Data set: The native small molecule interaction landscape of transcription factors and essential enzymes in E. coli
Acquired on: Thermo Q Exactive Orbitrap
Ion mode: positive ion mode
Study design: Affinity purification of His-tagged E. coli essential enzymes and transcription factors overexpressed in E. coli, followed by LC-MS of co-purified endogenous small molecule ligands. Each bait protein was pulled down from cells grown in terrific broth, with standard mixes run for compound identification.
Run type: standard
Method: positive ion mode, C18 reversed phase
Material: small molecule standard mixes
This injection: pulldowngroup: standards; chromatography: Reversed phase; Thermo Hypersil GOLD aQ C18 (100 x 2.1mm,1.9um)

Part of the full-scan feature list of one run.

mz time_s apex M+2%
549.523 447 7.0e4 -
575.501 447 6.2e4 -
332.322 447 5.1e4 -
633.543 447 4.5e4 -
353.157 447 4.2e4 -
315.156 447 3.9e4 -
447.346 448 2.5e5 -
581.526 448 2.2e5 -
469.329 448 1.1e5 -
603.507 448 8.4e4 -
431.373 448 8.0e4 -
601.528 448 7.9e4 -
667.660 448 6.2e4 -
477.391 448 6.0e4 -
307.189 448 5.8e4 -
221.154 448 5.3e4 -
251.164 448 4.6e4 -
177.054 448 4.0e4 -
628.498 448 4.0e4 -
579.547 449 2.1e5 -
275.164 449 4.6e4 -
627.286 450 6.4e4 -
397.349 451 2.5e5 -
701.589 451 1.2e5 -
227.128 451 5.8e4 -
568.577 451 4.7e4 -
696.269 452 8.9e4 -
425.362 452 6.1e4 -
323.146 453 3.9e4 -
368.388 454 7.7e4 -
424.378 454 7.1e4 -
753.427 455 6.6e4 -
362.926 456 1.4e5 -
158.964 456 1.3e5 -
366.324 456 1.3e5 -
215.089 456 4.2e4 -
607.564 457 6.1e4 -
225.110 457 4.0e4 -
321.277 458 1.5e5 -
531.408 458 9.2e4 -
316.312 458 7.0e4 -
498.901 458 6.7e4 -
171.033 458 3.9e4 -
245.099 458 3.8e4 -
503.455 459 1.9e5 -
371.334 459 1.3e5 -
661.536 459 9.3e4 -
201.073 459 4.0e4 -
586.437 460 1.6e5 -
271.226 460 4.6e4 -
423.130 460 4.3e4 -
341.267 460 4.0e4 -
603.532 461 1.0e5 -
235.205 461 4.3e4 -
265.142 461 4.2e4 -
640.231 462 1.3e5 -
655.317 462 1.3e5 -
670.438 462 9.1e4 -
435.344 462 4.8e4 -
265.104 462 4.4e4 -
683.434 463 6.5e4 -
579.534 464 2.2e5 -
443.140 464 8.0e4 -
449.361 464 6.3e4 -
712.486 464 6.1e4 -
323.146 464 5.2e4 -
245.230 464 5.1e4 -
277.141 464 4.7e4 -
698.470 464 4.7e4 -
193.159 464 4.6e4 -
221.084 466 2.3e5 -
369.121 466 2.1e5 -
239.095 466 1.7e5 -
295.103 466 1.0e5 -
517.159 466 9.4e4 -
225.043 466 6.4e4 -
281.050 466 5.4e4 -
211.094 466 4.7e4 -
307.189 467 4.8e4 -
253.017 467 4.3e4 -
318.241 467 3.7e4 -
607.391 468 1.4e5 -
341.158 468 5.1e4 -
283.115 468 5.1e4 -
307.224 468 5.1e4 -
661.575 468 4.4e4 -
658.292 469 9.7e4 -
571.459 469 3.8e4 -
614.572 470 6.5e4 -
309.240 470 4.2e4 -
183.138 470 4.1e4 -
245.078 470 3.8e4 -
677.334 471 1.8e5 -
495.489 471 6.2e4 -
617.548 471 5.6e4 -
368.388 472 6.8e4 -
512.503 472 4.9e4 -
297.131 472 4.8e4 -
770.588 472 4.2e4 -
555.526 472 3.7e4 -
